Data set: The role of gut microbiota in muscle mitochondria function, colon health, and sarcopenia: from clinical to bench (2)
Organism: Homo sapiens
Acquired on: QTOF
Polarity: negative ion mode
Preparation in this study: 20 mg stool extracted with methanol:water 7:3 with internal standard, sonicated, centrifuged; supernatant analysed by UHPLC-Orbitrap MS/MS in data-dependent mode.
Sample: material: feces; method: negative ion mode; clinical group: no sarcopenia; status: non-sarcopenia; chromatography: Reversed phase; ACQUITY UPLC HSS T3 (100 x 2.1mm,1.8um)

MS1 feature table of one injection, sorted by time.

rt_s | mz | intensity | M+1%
68 | 303.075 | 3.1e2 | -
68 | 229.071 | 1.2e3 | -
68 | 108.021 | 1.0e3 | -
68 | 195.033 | 9.2e2 | -
68 | 144.066 | 8.8e2 | -
68 | 287.077 | 7.8e2 | -
68 | 102.056 | 5.9e2 | -
68 | 261.061 | 4.6e2 | -
68 | 173.045 | 4.3e2 | -
68 | 197.047 | 3.3e2 | -
68 | 277.091 | 3.3e2 | -
68 | 155.035 | 3.3e2 | -
68 | 216.090 | 3.1e2 | -
69 | 306.058 | 1.3e3 | -
69 | 279.038 | 1.2e3 | -
69 | 248.023 | 1.0e3 | -
69 | 160.044 | 9.1e2 | -
69 | 191.002 | 8.3e2 | -
69 | 169.017 | 6.4e2 | -
69 | 281.036 | 6.4e2 | -
69 | 292.103 | 5.2e2 | -
69 | 167.072 | 4.7e2 | -
69 | 377.104 | 4.3e2 | -
69 | 137.061 | 3.8e2 | -
69 | 81.953 | 3.3e2 | -
69 | 273.109 | 2.9e2 | -
69 | 167.038 | 8.3e2 | -
69 | 220.028 | 8.0e2 | -
69 | 339.129 | 6.9e2 | -
69 | 229.035 | 3.2e2 | -
69 | 437.096 | 3.1e2 | -
70 | 375.105 | 1.1e3 | -
70 | 399.150 | 1.0e3 | -
70 | 318.028 | 6.3e2 | -
70 | 179.002 | 2.9e2 | -
70 | 241.002 | 8.4e2 | -
70 | 335.065 | 5.7e2 | -
70 | 277.038 | 4.1e2 | -
71 | 200.056 | 9.2e2 | -
71 | 173.081 | 4.7e2 | -
71 | 174.077 | 4.3e2 | -
71 | 232.083 | 3.4e2 | -
71 | 141.019 | 3.0e2 | -
71 | 289.997 | 4.9e2 | -
71 | 99.046 | 3.6e2 | -
71 | 130.943 | 3.2e2 | -
72 | 186.077 | 6.4e2 | -
72 | 196.976 | 6.3e2 | -
72 | 284.124 | 4.9e2 | -
72 | 185.083 | 4.1e2 | -
72 | 333.087 | 8.9e2 | -
72 | 87.045 | 7.6e2 | -
72 | 271.093 | 5.7e2 | -
72 | 184.062 | 4.8e2 | -
72 | 378.917 | 4.3e2 | -
72 | 393.893 | 2.5e2 | -
73 | 173.045 | 4.7e2 | -
73 | 222.991 | 7.8e2 | -
74 | 238.073 | 5.0e2 | -
74 | 176.035 | 4.7e2 | -
74 | 295.102 | 4.5e2 | -
74 | 219.011 | 3.9e2 | -
74 | 201.077 | 1.3e3 | -
74 | 240.997 | 7.3e2 | -
74 | 221.988 | 4.9e2 | -
74 | 249.903 | 4.9e2 | -
74 | 206.021 | 4.6e2 | -
74 | 296.007 | 4.4e2 | -
74 | 175.972 | 4.0e2 | -
74 | 120.038 | 4.0e2 | -
74 | 176.031 | 3.5e2 | -
75 | 285.880 | 8.2e2 | -
75 | 265.078 | 5.3e2 | -
75 | 271.924 | 4.0e2 | -
75 | 256.959 | 3.7e2 | -
75 | 201.040 | 3.3e2 | -
75 | 251.988 | 3.0e2 | -
75 | 94.030 | 7.6e2 | -
75 | 99.009 | 6.1e2 | -
75 | 277.860 | 5.3e2 | -
75 | 197.764 | 3.3e2 | -
75 | 124.041 | 3.0e2 | -
75 | 160.812 | 3.0e2 | -
75 | 172.062 | 2.9e2 | -
76 | 133.051 | 1.1e3 | -
76 | 279.857 | 5.6e2 | -
76 | 425.167 | 3.7e2 | -
76 | 210.940 | 3.6e2 | -
76 | 241.884 | 7.1e2 | -
76 | 243.882 | 4.9e2 | -
77 | 255.044 | 7.5e2 | -
77 | 333.028 | 6.4e2 | -
77 | 216.088 | 6.1e2 | -
77 | 278.033 | 3.5e2 | -
77 | 151.887 | 3.0e2 | -
77 | 147.031 | 2.5e2 | -
77 | 161.045 | 1.4e3 | -
77 | 254.069 | 7.3e2 | -
77 | 411.151 | 5.3e2 | -
77 | 59.015 | 4.6e2 | -
77 | 214.019 | 3.7e2 | -
78 | 125.036 | 1.0e3 | -
78 | 150.042 | 6.5e2 | -
78 | 187.024 | 4.1e2 | -
78 | 244.082 | 3.8e2 | -
78 | 227.904 | 9.3e2 | -
78 | 185.056 | 7.3e2 | -
78 | 229.902 | 6.2e2 | -
78 | 135.031 | 4.0e2 | -
78 | 311.961 | 3.9e2 | -
79 | 263.114 | 4.2e2 | -
79 | 195.067 | 3.8e2 | -
79 | 337.941 | 6.7e2 | -
79 | 153.032 | 6.2e2 | -
79 | 387.978 | 5.1e2 | -
79 | 282.084 | 4.5e2 | -
79 | 165.021 | 3.5e2 | -
80 | 392.119 | 6.6e2 | -
80 | 299.089 | 5.8e2 | -
80 | 228.051 | 5.7e2 | -
80 | 165.056 | 4.2e2 | -
80 | 389.975 | 3.7e2 | -
80 | 232.083 | 4.5e2 | -
81 | 124.891 | 3.4e2 | -
81 | 215.056 | 5.4e2 | -
81 | 235.073 | 3.6e2 | -
81 | 320.009 | 3.1e2 | -
81 | 205.071 | 3.0e2 | -
82 | 125.026 | 3.5e2 | -
82 | 275.023 | 8.0e2 | -
82 | 197.046 | 4.7e2 | -
83 | 204.981 | 9.9e2 | -
83 | 197.764 | 3.6e2 | -
83 | 119.036 | 3.3e2 | -
83 | 261.043 | 3.1e2 | -
83 | 185.054 | 4.0e2 | -
83 | 186.856 | 3.3e2 | -
83 | 210.087 | 3.3e2 | -
83 | 157.863 | 3.1e2 | -
84 | 194.928 | 9.5e2 | -
84 | 183.066 | 4.5e2 | -
84 | 201.834 | 2.8e2 | -
84 | 239.065 | 5.2e2 | -
84 | 124.041 | 4.1e2 | -
84 | 81.954 | 3.2e2 | -
85 | 179.841 | 6.7e2 | -
85 | 393.894 | 3.0e2 | -
85 | 99.927 | 2.7e2 | -
85 | 127.871 | 1.2e3 | -
85 | 185.875 | 3.2e2 | -
85 | 218.012 | 3.0e2 | -
86 | 262.039 | 3.7e2 | -
86 | 251.078 | 7.6e2 | -
86 | 197.903 | 4.1e2 | -
86 | 259.022 | 3.1e2 | -
86 | 87.009 | 3.0e2 | -
87 | 254.067 | 8.3e2 | -
87 | 129.056 | 8.0e2 | -
87 | 244.083 | 5.4e2 | -
87 | 243.897 | 4.9e2 | -
87 | 124.891 | 3.7e2 | -
87 | 186.857 | 3.0e2 | -
88 | 287.085 | 9.2e2 | -
88 | 192.958 | 5.6e2 | -
88 | 145.051 | 3.5e2 | -
88 | 229.071 | 3.2e2 | -
88 | 195.077 | 2.7e2 | -
89 | 269.914 | 6.1e2 | -
89 | 245.895 | 3.4e2 | -
89 | 181.054 | 4.1e2 | -
89 | 983.990 | 2.9e2 | -
90 | 194.050 | 3.4e2 | -
90 | 181.839 | 3.3e2 | -
90 | 201.835 | 3.2e2 | -
90 | 251.059 | 3.2e2 | -
90 | 323.053 | 4.5e2 | -
90 | 389.975 | 4.0e2 | -
91 | 263.113 | 6.9e2 | -
91 | 165.913 | 6.4e2 | -
91 | 299.090 | 6.4e2 | -
91 | 232.975 | 4.0e2 | -
91 | 151.886 | 3.7e2 | -
91 | 301.087 | 3.5e2 | -
92 | 387.978 | 5.5e2 | -
92 | 205.017 | 3.5e2 | -
93 | 243.898 | 6.0e2 | -
93 | 217.884 | 5.0e2 | -
93 | 141.017 | 3.9e2 | -
93 | 411.041 | 3.4e2 | -
93 | 138.056 | 3.3e2 | -
93 | 200.863 | 3.0e2 | -
93 | 283.263 | 2.6e2 | -
93 | 156.066 | 1.2e3 | -
93 | 211.072 | 8.2e2 | -
93 | 159.066 | 6.2e2 | -
93 | 291.988 | 4.6e2 | -
93 | 186.856 | 4.4e2 | -
93 | 239.932 | 2.8e2 | -
93 | 393.893 | 2.6e2 | -
94 | 215.887 | 7.3e2 | -
